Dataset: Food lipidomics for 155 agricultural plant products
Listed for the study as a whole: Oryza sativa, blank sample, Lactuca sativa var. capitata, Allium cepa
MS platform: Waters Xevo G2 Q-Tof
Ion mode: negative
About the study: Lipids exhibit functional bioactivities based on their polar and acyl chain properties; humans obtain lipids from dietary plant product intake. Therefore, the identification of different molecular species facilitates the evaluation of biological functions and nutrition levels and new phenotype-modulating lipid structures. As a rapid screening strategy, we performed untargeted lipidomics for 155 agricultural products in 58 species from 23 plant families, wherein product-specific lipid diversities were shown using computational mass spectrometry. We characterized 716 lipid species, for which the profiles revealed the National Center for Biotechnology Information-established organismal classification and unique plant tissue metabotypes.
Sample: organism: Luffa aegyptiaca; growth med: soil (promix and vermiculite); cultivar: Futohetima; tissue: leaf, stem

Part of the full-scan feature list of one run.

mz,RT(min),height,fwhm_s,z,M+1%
144.8848,2.09,3.6e2,2,-,-
159.9785,2.09,2.0e2,4,-,-
932.4891,2.10,4.8e2,2,-,-
115.9215,2.10,2.2e2,2,-,-
861.4721,2.10,2.1e2,2,-,-
199.8049,2.10,3.8e2,2,-,-
815.4846,2.10,3.2e2,2,-,-
724.4343,2.10,2.6e2,2,-,-
672.2092,2.10,2.0e2,3,-,-
656.2103,2.11,7.9e2,3,-,-
199.8089,2.11,6.5e2,4,-,-
261.8960,2.11,3.3e2,4,-,-
691.4471,2.11,3.1e2,1,-,-
144.8772,2.11,2.8e2,2,-,-
257.8198,2.12,6.3e2,7,-,-
134.0370,2.12,2.3e2,2,-,-
723.4434,2.12,3.6e2,4,-,-
259.8219,2.12,3.1e2,2,-,-
162.8419,2.12,2.8e2,3,-,-
672.4556,2.13,4.7e2,2,-,-
160.8415,2.13,4.1e2,2,-,-
142.8846,2.13,2.0e2,1,-,-
180.8397,2.13,6.3e2,6,-,-
255.8249,2.13,3.6e2,2,-,-
768.4518,2.14,2.6e2,2,-,-
1370.4351,2.14,2.5e2,1,-,-
870.4999,2.14,2.2e2,2,-,-
320.7168,2.14,2.8e2,3,-,-
670.4624,2.14,2.4e2,5,-,-
815.4952,2.14,2.1e2,2,-,-
148.0546,2.15,2.5e2,1,-,-
691.4296,2.15,4.7e2,2,-,-
724.4481,2.15,3.5e2,2,-,-
875.4827,2.15,2.2e2,1,-,-
769.4411,2.16,6.1e2,3,-,-
669.4442,2.16,4.2e2,4,-,-
721.4369,2.16,3.0e2,3,-,-
868.5019,2.16,5.8e2,3,-,-
257.8225,2.16,4.8e2,2,-,-
851.5235,2.16,7.8e2,4,-,-
884.5100,2.16,7.0e2,3,1,37
900.5081,2.16,6.0e2,2,-,-
927.4899,2.16,5.1e2,5,-,-
981.4747,2.16,3.2e2,3,-,-
857.4888,2.17,7.6e2,3,-,-
803.4980,2.17,6.2e2,4,-,-
121.0413,2.17,3.1e2,4,-,-
849.5032,2.17,2.7e2,4,-,-
874.4786,2.18,5.7e2,3,-,-
869.5001,2.18,4.7e2,3,-,-
885.4964,2.18,4.5e2,4,-,-
866.4970,2.18,4.4e2,3,-,-
859.4874,2.18,3.4e2,3,-,-
613.3781,2.18,2.7e2,3,-,-
649.3956,2.19,3.4e2,5,-,-
527.2918,2.19,2.6e2,2,-,-
820.5062,2.19,2.2e2,5,-,-
627.3694,2.20,5.6e2,6,-,-
291.2004,2.20,3.3e2,3,-,-
662.3351,2.23,3.9e2,5,-,-
107.0254,2.23,2.7e2,3,-,-
837.4948,2.23,4.7e2,2,-,-
137.0129,2.23,2.3e2,3,-,-
739.4319,2.23,6.6e2,3,-,-
320.7206,2.23,2.7e2,6,-,-
227.7972,2.23,2.2e2,2,-,-
663.4299,2.23,2.1e2,2,-,-
168.9892,2.23,2.0e2,2,-,-
695.4678,2.25,3.4e2,1,-,-
600.3497,2.25,3.4e2,2,-,-
261.8941,2.26,3.5e2,3,-,-
121.0453,2.26,2.8e2,2,-,-
257.8181,2.26,5.9e2,4,-,-
723.4368,2.26,3.4e2,1,1,57
320.7122,2.26,2.8e2,2,-,-
255.8240,2.27,6.2e2,2,-,-
769.4430,2.27,3.6e2,3,-,-
158.9734,2.28,7.4e2,2,-,-
785.4752,2.28,5.3e2,5,-,-
693.4369,2.28,4.7e2,2,-,-
761.4145,2.28,4.3e2,2,-,-
123.0567,2.28,2.1e2,1,-,-
223.8396,2.28,2.6e2,4,-,-
803.4629,2.28,2.6e2,1,-,-
107.0280,2.28,2.0e2,2,-,-
762.4240,2.29,4.0e2,1,-,-
146.9671,2.29,3.0e2,2,-,-
671.4681,2.29,3.0e2,4,-,-
692.4389,2.29,2.0e2,3,-,-
199.8059,2.29,5.8e2,6,-,-
243.9021,2.29,2.5e2,3,-,-
259.8163,2.30,2.2e2,4,-,-
162.8393,2.31,4.3e2,1,-,-
144.9228,2.31,4.1e2,2,-,-
255.8209,2.31,6.1e2,2,-,-
693.4540,2.31,4.4e2,6,-,-
257.8201,2.32,5.3e2,5,-,-
670.4529,2.32,2.7e2,5,-,-
121.0416,2.33,2.4e2,4,-,-
839.5049,2.34,3.7e2,2,-,-
